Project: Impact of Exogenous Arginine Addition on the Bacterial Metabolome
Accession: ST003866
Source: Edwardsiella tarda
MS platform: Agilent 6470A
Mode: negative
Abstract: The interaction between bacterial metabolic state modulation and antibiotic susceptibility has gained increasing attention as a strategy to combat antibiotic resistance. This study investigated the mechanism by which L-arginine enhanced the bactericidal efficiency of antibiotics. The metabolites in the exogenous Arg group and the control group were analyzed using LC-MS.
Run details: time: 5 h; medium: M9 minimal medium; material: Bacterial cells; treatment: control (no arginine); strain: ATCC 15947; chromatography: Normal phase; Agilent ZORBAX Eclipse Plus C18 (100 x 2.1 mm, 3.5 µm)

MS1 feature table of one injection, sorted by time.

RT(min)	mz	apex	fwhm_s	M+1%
8.03	355.1159	5.9e5	7	-
8.04	226.9653	1.3e6	118	-
8.05	294.9528	7.7e5	97	-
8.06	589.3620	1.6e6	5	36
8.07	633.3885	8.2e5	4	32
8.08	129.9745	1.4e6	64	-
8.08	112.9624	8.1e5	5	-
8.11	654.2875	2.5e6	5	31
8.11	518.2494	2.0e6	5	26
8.11	504.2337	1.6e6	6	25
8.11	401.1220	1.3e6	5	19
8.11	365.1396	1.1e6	8	-
8.11	239.2010	8.1e5	7	-
8.11	722.2755	6.2e5	5	-
8.12	379.1885	1.4e6	6	21
8.12	469.1091	8.9e5	6	-
8.13	113.0068	7.0e5	7	-
8.13	417.2855	5.7e5	5	-
8.15	556.2886	4.5e6	5	26
8.15	526.2776	6.2e5	5	-
8.16	484.2673	5.7e5	4	-
8.16	540.2936	5.7e5	5	-
8.17	529.1790	2.8e6	4	23
8.17	597.1668	1.4e6	4	24
8.17	415.1281	1.1e6	7	-
8.17	512.2878	1.1e6	42	-
8.17	485.2646	9.9e5	15	52
8.17	472.2563	8.5e5	12	-
8.17	665.1543	6.6e5	4	-
8.18	106.0613	4.0e6	2	-
8.19	496.2675	2.8e6	4	26
8.19	696.1966	2.7e6	4	30
8.19	481.2679	1.8e6	4	31
8.19	659.4658	8.1e5	12	-
8.19	832.1708	6.7e5	3	-
8.20	482.2042	3.3e6	4	27
8.20	271.2272	1.5e6	4	-
8.20	265.1307	1.4e6	9	-
8.20	622.1907	1.3e6	4	-
8.20	764.1852	1.3e6	3	-
